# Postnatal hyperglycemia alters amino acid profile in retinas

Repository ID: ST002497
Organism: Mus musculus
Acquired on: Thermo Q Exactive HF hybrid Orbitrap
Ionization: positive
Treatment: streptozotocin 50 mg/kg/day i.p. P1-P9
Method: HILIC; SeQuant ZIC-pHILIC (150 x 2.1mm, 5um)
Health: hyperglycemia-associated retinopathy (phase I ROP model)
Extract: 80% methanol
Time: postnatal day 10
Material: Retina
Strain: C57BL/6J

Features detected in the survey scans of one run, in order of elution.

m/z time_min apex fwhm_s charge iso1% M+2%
151.0964 0.17 1.4e5 8 - - -
218.1538 0.17 7.6e4 22 - - -
168.1229 0.17 5.4e4 8 - - -
117.1026 0.17 4.4e4 16 - - -
216.1592 0.17 4.2e4 12 - - -
97.0402 0.17 3.8e4 24 - - -
193.1433 0.17 3.7e4 9 - - -
202.1436 0.20 1.0e5 14 - - -
228.2321 0.20 7.3e4 120 1 16 -
104.1075 0.20 6.7e4 39 - - -
238.1646 0.20 4.0e4 14 - - -
185.1171 0.23 4.3e4 16 - - -
102.0919 0.25 8.7e4 30 - - -
235.9128 0.25 7.2e4 35 - - -
536.1659 0.25 6.3e4 31 1 45 25
167.1067 0.25 6.2e4 26 - - -
180.0444 0.25 5.1e4 130 - - -
170.0964 0.25 3.5e4 50 - - -
233.9146 0.27 8.4e4 27 - - -
320.2430 0.27 7.3e4 176 1 20 -
84.0451 0.50 4.6e4 58 - - -
98.0719 0.70 1.6e5 5 - - -
140.0819 0.70 7.6e4 5 - - -
122.0716 0.70 7.5e4 5 - - -
137.0822 0.70 5.3e4 5 - - -
136.0871 0.70 3.9e4 5 - - -
296.9181 0.84 3.3e4 128 - - -
303.2165 0.86 4.5e4 153 - - -
84.0563 0.97 4.6e4 146 - - -
296.0514 1.00 3.6e4 128 - - -
400.8874 1.00 3.3e4 120 - - -
261.1208 1.15 5.4e4 124 - - -
168.9460 1.70 1.6e5 128 - - -
130.9667 1.72 4.6e4 139 - - -
234.9177 1.86 8.6e4 128 - - -
144.9276 1.88 9.0e4 128 - - -
256.0588 1.97 7.1e4 128 - - -
202.9215 1.99 3.4e4 124 - - -
106.9720 2.11 4.4e4 129 - - -
212.0328 2.13 3.4e4 128 - - -
139.0180 2.18 1.3e5 132 - - -
193.0947 2.27 1.3e5 114 1 10 -
250.0509 2.27 1.2e5 7 - - -
212.1496 2.29 3.7e4 12 - - -
858.5265 2.29 3.6e4 9 - - -
212.0388 2.34 4.3e4 17 - - -
256.1654 2.36 6.5e4 89 - - -
766.5596 2.36 5.9e4 8 1 38 -
627.5350 2.38 2.8e5 14 1 48 11
880.5130 2.38 2.2e5 14 1 54 22
658.5410 2.38 1.7e5 12 1 50 -
812.5441 2.38 1.4e5 12 1 48 33
194.0845 2.38 9.0e4 45 - - -
887.5651 2.38 7.5e4 12 1 49 -
902.5762 2.38 7.4e4 15 1 68 -
908.5441 2.38 6.6e4 12 - - -
101.0715 2.38 5.2e4 127 - - -
790.5598 2.38 4.4e4 15 1 54 -
586.5410 2.38 3.8e4 12 - - -
584.5254 2.38 3.4e4 11 - - -
538.5196 2.40 4.1e5 14 1 41 -
776.5597 2.40 3.1e5 20 1 53 -
662.5723 2.40 2.8e5 12 1 44 10
794.5600 2.40 2.2e5 22 - - -
876.5601 2.40 1.2e5 15 1 38 -
594.5823 2.40 1.1e5 12 1 31 -
634.5409 2.40 9.8e4 12 1 39 -
686.5725 2.40 8.7e4 12 1 44 -
884.5447 2.40 8.6e4 10 1 52 -
648.6292 2.40 7.3e4 11 1 55 -
612.5566 2.40 7.1e4 12 1 56 -
909.5475 2.40 7.0e4 16 1 82 -
599.5037 2.40 6.3e4 12 1 43 -
548.5405 2.40 5.3e4 11 - - -
424.7502 2.40 5.2e4 17 - - -
313.1756 2.40 5.1e4 144 - - -
840.5756 2.40 4.9e4 7 - - -
660.5572 2.40 4.2e4 9 - - -
610.5411 2.40 4.2e4 12 - - -
625.5194 2.40 3.8e4 10 - - -
664.4578 2.40 3.7e4 11 - - -
762.5284 2.40 3.6e4 10 - - -
564.5353 2.43 8.0e4 14 1 45 -
646.6134 2.43 3.4e4 7 - - -
654.3321 2.46 6.5e4 13 - - -
702.5438 2.46 5.8e4 23 - - -
820.5855 2.46 5.6e4 11 1 53 -
850.2511 2.46 5.5e4 12 1 82 54
520.5091 2.46 4.3e4 14 - - -
795.5731 2.46 4.2e4 12 - - -
554.1761 2.49 3.9e5 15 1 38 26
780.5544 2.49 3.2e5 21 1 51 -
774.5435 2.49 2.9e5 22 1 42 -
790.5387 2.49 2.9e5 20 1 46 -
628.1951 2.49 2.7e5 12 1 50 35
854.5698 2.49 2.4e5 19 1 57 -
724.5282 2.49 2.3e5 22 1 48 -
746.6063 2.49 2.3e5 19 1 41 -
750.5444 2.49 2.3e5 19 1 54 -
720.5549 2.49 2.2e5 21 1 40 -
746.5703 2.49 2.1e5 20 1 43 -
754.5378 2.49 1.9e5 24 1 55 -
702.2141 2.49 1.8e5 13 1 53 34
752.5603 2.49 1.5e5 17 1 54 -
680.4805 2.49 1.4e5 12 1 39 -
718.5748 2.49 1.1e5 19 1 54 -
830.5707 2.49 1.1e5 16 1 58 -
776.2326 2.49 1.1e5 13 1 65 48
814.6338 2.49 1.0e5 14 1 60 -
862.6325 2.49 8.4e4 17 1 67 -
813.6846 2.49 8.0e4 21 - - -
663.4539 2.49 7.2e4 13 - - -
400.2442 2.49 6.5e4 175 - - -
760.9628 2.49 6.5e4 18 1 49 -
350.2064 2.49 6.4e4 15 - - -
858.6010 2.49 6.3e4 19 - - -
440.3158 2.49 5.7e4 14 - - -
860.6173 2.49 5.6e4 11 - - -
692.5230 2.49 5.4e4 18 - - -
794.6055 2.49 5.2e4 18 - - -
864.6472 2.49 5.1e4 16 - - -
907.6029 2.49 4.8e4 14 - - -
692.5594 2.49 4.2e4 12 - - -
303.3261 2.49 3.8e4 7 - - -
416.3732 2.49 3.8e4 15 - - -
795.5652 2.49 3.7e4 17 - - -
212.1511 2.49 3.6e4 20 - - -
812.5217 2.49 3.4e4 12 - - -
756.5536 2.51 4.1e5 35 1 47 -
480.1572 2.51 3.0e5 17 1 33 24
778.5387 2.51 2.5e5 18 1 54 -
804.5541 2.51 2.4e5 21 1 53 -
836.5223 2.51 2.0e5 19 1 62 18
718.5389 2.51 1.7e5 22 1 40 -
463.1303 2.51 1.5e5 17 1 31 29
728.5220 2.51 1.3e5 25 - - -
740.5229 2.51 1.2e5 25 1 43 -
366.3729 2.51 1.2e5 16 - - -
838.6339 2.51 1.1e5 19 1 49 -
744.5543 2.51 7.9e4 25 1 42 -
720.5910 2.51 7.4e4 26 1 51 -
734.9280 2.51 7.2e4 18 1 42 -
391.2841 2.51 6.2e4 14 - - -
744.5907 2.51 6.1e4 20 - - -
796.5857 2.51 6.0e4 23 1 64 -
445.1201 2.51 5.9e4 14 - - -
759.6376 2.51 5.7e4 18 - - -
774.6012 2.51 5.7e4 15 1 58 -
190.0713 2.51 5.7e4 13 - - -
760.2150 2.51 5.6e4 10 1 41 -
734.2156 2.51 5.4e4 13 1 43 -
638.3372 2.51 5.1e4 11 - - -
387.2793 2.51 4.8e4 13 - - -
364.3572 2.51 4.7e4 15 - - -
257.1493 2.51 4.1e4 138 - - -
383.2175 2.51 3.8e4 87 - - -
702.5073 2.51 3.5e4 10 - - -
766.5753 2.51 3.5e4 16 - - -
762.5070 2.51 3.4e4 11 - - -
300.1985 2.54 3.5e5 16 - - -
389.1115 2.54 2.6e5 16 1 24 28
406.1380 2.54 1.5e5 16 1 35 -
452.3216 2.54 1.3e5 16 - - -
371.1010 2.54 1.2e5 17 - - -
354.3364 2.54 1.1e5 18 - - -
352.3209 2.54 7.8e4 18 - - -
328.2160 2.54 5.2e4 14 - - -
506.2542 2.54 5.2e4 15 - - -
406.2931 2.54 5.0e4 11 - - -
290.1892 2.54 4.7e4 16 - - -
716.5231 2.54 4.2e4 16 - - -
565.3156 2.57 1.9e5 16 1 28 -
312.3258 2.57 1.7e5 14 1 21 -
347.2479 2.57 1.5e5 16 1 31 -
420.3108 2.57 4.7e4 14 - - -
326.3052 2.60 2.4e5 16 1 29 -
356.3520 2.60 2.3e5 18 1 20 -
332.1192 2.60 1.9e5 16 1 22 -
405.2898 2.60 1.1e5 16 - - -
328.4275 2.60 1.1e5 16 - - -
325.2007 2.60 9.3e4 16 - - -
528.4109 2.60 7.1e4 14 - - -
350.3041 2.60 5.1e4 21 - - -
355.0696 2.60 5.1e4 16 - - -
760.2002 2.60 4.7e4 8 - - -
362.3414 2.60 4.2e4 13 - - -
336.3259 2.60 3.3e4 20 - - -
500.3794 2.62 2.6e5 16 1 28 -
550.2331 2.62 2.6e5 18 1 32 -
731.6068 2.62 2.5e5 32 1 48 -
284.2946 2.62 2.1e5 16 1 19 -
558.4214 2.62 1.6e5 14 - - -
297.0823 2.62 1.6e5 16 - - -
300.7003 2.62 1.3e5 18 - - -
466.1756 2.62 1.3e5 14 - - -
271.2266 2.62 1.2e5 14 - - -
134.0965 2.62 9.3e4 18 - - -
310.3102 2.62 9.3e4 16 - - -
430.2434 2.62 8.9e4 16 - - -
766.5357 2.62 8.1e4 15 - - -
285.2211 2.62 7.8e4 20 - - -
364.2691 2.62 7.7e4 186 - - -
440.3583 2.62 7.1e4 16 - - -
322.0776 2.62 6.6e4 14 - - -
346.2738 2.62 5.9e4 6 - - -
312.2320 2.62 5.4e4 14 - - -
320.2585 2.62 5.1e4 13 - - -
380.1158 2.62 5.0e4 6 - - -
340.2845 2.62 5.0e4 8 - - -
572.4369 2.62 4.9e4 16 - - -
674.5053 2.62 4.9e4 14 - - -
814.6880 2.62 4.9e4 19 - - -
327.2317 2.62 4.8e4 11 - - -
451.1645 2.62 4.8e4 12 - - -
264.0900 2.62 4.7e4 11 - - -
472.1790 2.62 4.6e4 14 - - -
308.2947 2.62 4.5e4 14 - - -
251.1714 2.62 4.3e4 13 - - -
468.1913 2.62 4.1e4 11 - - -
321.2059 2.62 3.7e4 11 - - -
293.1907 2.65 2.9e5 14 2 31 -
279.1590 2.65 2.4e5 18 1 17 -
223.0636 2.65 2.4e5 16 - - -
329.0049 2.65 2.3e5 16 - - -
101.0602 2.65 1.5e5 20 - - -
616.4634 2.65 1.0e5 18 1 49 -
348.2894 2.65 7.7e4 18 - - -
316.2844 2.65 7.2e4 19 - - -
364.2842 2.65 7.1e4 14 - - -
484.3843 2.65 6.4e4 14 - - -
386.1959 2.65 5.8e4 9 - - -
266.1514 2.65 5.6e4 11 - - -
415.2111 2.65 5.6e4 16 - - -
306.2427 2.65 5.5e4 14 - - -
343.1988 2.65 5.1e4 13 - - -
315.0926 2.65 4.7e4 12 - - -
224.0631 2.65 4.6e4 11 - - -
729.5910 2.65 4.2e4 16 - - -
703.5754 2.67 3.7e5 28 1 45 -
294.2063 2.67 2.9e5 14 1 22 -
508.1806 2.67 2.5e5 14 1 23 -
221.1171 2.67 2.2e5 17 - - -
314.3051 2.67 2.1e5 18 1 26 -
295.1902 2.67 1.9e5 13 - - -
416.2277 2.67 1.7e5 13 - - -
161.0961 2.67 1.5e5 13 - - -
286.2374 2.67 1.5e5 16 - - -
282.2789 2.67 1.2e5 16 - - -
129.0548 2.67 1.2e5 13 - - -
147.0652 2.67 1.2e5 15 - - -
266.1385 2.67 1.2e5 17 - - -
276.2167 2.67 1.2e5 13 - - -
326.1961 2.67 1.1e5 14 - - -
263.2005 2.67 1.0e5 11 - - -
277.2160 2.67 1.0e5 18 - - -
429.2070 2.67 9.7e4 17 - - -
111.0444 2.67 8.8e4 21 - - -
165.0546 2.67 8.5e4 11 - - -
281.1018 2.67 7.6e4 14 - - -
288.2532 2.67 7.5e4 13 - - -
329.2471 2.67 7.4e4 13 - - -
321.1695 2.67 7.3e4 17 - - -
314.2687 2.67 6.1e4 18 - - -
303.2316 2.67 6.1e4 16 - - -
460.2693 2.67 5.7e4 11 - - -
281.2474 2.67 5.5e4 13 - - -
293.1745 2.67 5.1e4 14 - - -
342.3365 2.67 5.0e4 18 - - -
328.4315 2.67 4.9e4 10 - - -
308.2793 2.67 4.6e4 11 - - -
332.2792 2.67 4.5e4 16 - - -
734.2061 2.67 4.5e4 11 - - -
256.2634 2.67 4.3e4 11 - - -
329.2153 2.67 3.8e4 9 - - -
304.2480 2.67 3.4e4 20 - - -
149.0233 2.69 4.1e5 14 - - -
430.2030 2.69 3.9e5 16 1 23 -
272.2006 2.69 3.2e5 16 1 24 -
277.1796 2.69 3.0e5 15 1 17 -
331.2163 2.69 2.6e5 17 1 30 -
327.0080 2.69 2.3e5 16 - - -
432.2379 2.69 2.0e5 17 1 39 -
413.1763 2.69 1.5e5 13 - - -
91.0548 2.69 1.2e5 17 - - -
262.1436 2.69 1.2e5 14 - - -
295.2266 2.69 1.2e5 19 - - -
297.2423 2.69 1.1e5 17 - - -
203.1066 2.69 1.0e5 20 - - -
326.1784 2.69 9.8e4 21 - - -
272.2581 2.69 9.5e4 17 - - -
314.1959 2.69 8.4e4 11 - - -
299.2579 2.69 8.2e4 18 - - -
331.0018 2.69 7.9e4 16 - - -
306.2789 2.69 7.0e4 16 - - -
508.2226 2.69 6.2e4 13 - - -
309.1694 2.69 5.9e4 11 - - -
199.1692 2.69 5.9e4 20 - - -
374.1960 2.69 4.8e4 9 - - -
412.1800 2.69 4.4e4 9 - - -
83.0497 2.69 4.2e4 20 - - -
305.2473 2.69 4.0e4 9 - - -
299.0616 2.69 3.9e4 11 - - -
121.0650 2.72 4.3e5 16 - - -
265.1480 2.72 3.8e5 14 - - -
239.1276 2.72 2.1e5 16 - - -
159.0652 2.72 1.7e5 11 - - -
246.1521 2.72 1.5e5 13 - - -
177.0546 2.72 1.4e5 14 - - -
369.1694 2.72 1.2e5 14 - - -
270.1486 2.72 1.1e5 11 - - -
312.2167 2.72 8.6e4 14 - - -
338.1958 2.72 8.2e4 15 - - -
277.7115 2.72 8.1e4 18 - - -
119.0494 2.72 7.0e4 13 - - -
404.3577 2.72 6.8e4 10 - - -
344.1214 2.72 6.7e4 8 - - -
237.1121 2.72 5.8e4 11 - - -
294.2274 2.72 5.4e4 9 - - -
155.1430 2.72 5.2e4 9 - - -
249.1849 2.72 4.8e4 16 - - -
183.0652 2.72 4.5e4 11 - - -
514.3590 2.72 4.2e4 16 - - -
288.1050 2.75 3.6e5 15 1 17 -
235.1327 2.75 3.3e5 16 - - -
210.1349 2.75 2.8e5 10 - - -
118.0654 2.75 1.8e5 17 - - -
328.2123 2.75 1.5e5 16 - - -
404.0590 2.75 1.5e5 14 - - -
246.0980 2.75 1.1e5 17 - - -
387.0417 2.75 9.3e4 13 - - -
209.0597 2.75 9.2e4 15 - - -
409.1617 2.75 9.0e4 19 - - -
570.2825 2.75 7.6e4 17 - - -
507.1845 2.75 6.6e4 13 - - -
269.2110 2.75 6.3e4 13 - - -
344.2066 2.75 5.2e4 10 - - -
195.1378 2.75 5.0e4 32 - - -
399.2279 2.75 4.9e4 16 - - -
162.0913 2.75 4.4e4 13 - - -
250.1186 2.75 4.0e4 13 - - -
177.1134 2.78 2.4e5 13 - - -
258.2061 2.78 2.0e5 18 - - -
338.1416 2.78 2.0e5 13 - - -
524.3715 2.78 2.0e5 18 - - -
568.3400 2.78 1.4e5 18 - - -
268.1885 2.78 1.2e5 22 - - -
241.1060 2.78 1.0e5 10 - - -
236.1646 2.78 9.9e4 15 - - -
288.0130 2.78 9.7e4 21 - - -
241.0857 2.78 8.4e4 11 - - -
380.2333 2.78 6.8e4 16 - - -
729.5252 2.78 6.0e4 26 - - -
387.3153 2.78 5.7e4 16 - - -
209.1537 2.78 5.3e4 32 - - -
265.1796 2.78 5.2e4 11 - - -
251.1639 2.78 4.8e4 11 - - -
526.2931 2.81 3.1e5 18 1 28 -
295.1802 2.81 2.9e5 18 - - -
232.1695 2.81 2.1e5 15 - - -
218.0665 2.81 2.1e5 12 - - -
225.1486 2.81 1.6e5 16 - - -
367.2688 2.81 1.5e5 13 - - -
260.0771 2.81 1.0e5 16 - - -
328.1539 2.81 1.0e5 15 - - -
256.1692 2.81 7.9e4 15 - - -
302.1353 2.81 7.8e4 10 - - -
327.2212 2.81 7.4e4 12 - - -
249.1119 2.81 7.4e4 16 - - -
163.0753 2.81 7.2e4 12 - - -
334.2948 2.81 6.7e4 13 - - -
244.1859 2.81 5.8e4 16 - - -
448.3419 2.81 5.8e4 15 - - -
363.9812 2.81 5.5e4 28 - - -
228.1956 2.84 2.9e5 26 - - -
191.1640 2.84 2.3e5 12 - - -
158.1540 2.84 2.1e5 13 - - -
243.1270 2.84 2.0e5 13 - - -
237.1481 2.84 1.6e5 11 - - -
217.1221 2.84 1.5e5 16 - - -
214.1797 2.84 1.1e5 10 - - -
456.3166 2.84 1.1e5 13 - - -
298.1470 2.84 1.0e5 16 - - -
211.1692 2.84 9.7e4 15 - - -
181.1221 2.84 9.3e4 18 - - -
213.0910 2.84 9.0e4 13 - - -
217.1067 2.84 8.2e4 11 - - -
265.1430 2.84 8.0e4 7 - - -
163.1116 2.84 7.6e4 13 - - -
531.2247 2.84 7.6e4 13 - - -
258.1122 2.84 7.5e4 10 - - -
326.9619 2.84 6.6e4 16 - - -
249.1482 2.84 6.3e4 17 - - -
193.1585 2.84 5.7e4 10 - - -
172.1161 2.84 5.4e4 160 - - -
406.2006 2.84 5.3e4 19 - - -
197.1534 2.84 5.1e4 16 - - -
202.1799 2.84 4.9e4 37 - - -
253.1796 2.84 4.4e4 17 - - -
203.1210 2.86 3.6e5 11 - - -
86.0065 2.86 3.1e5 14 - - -
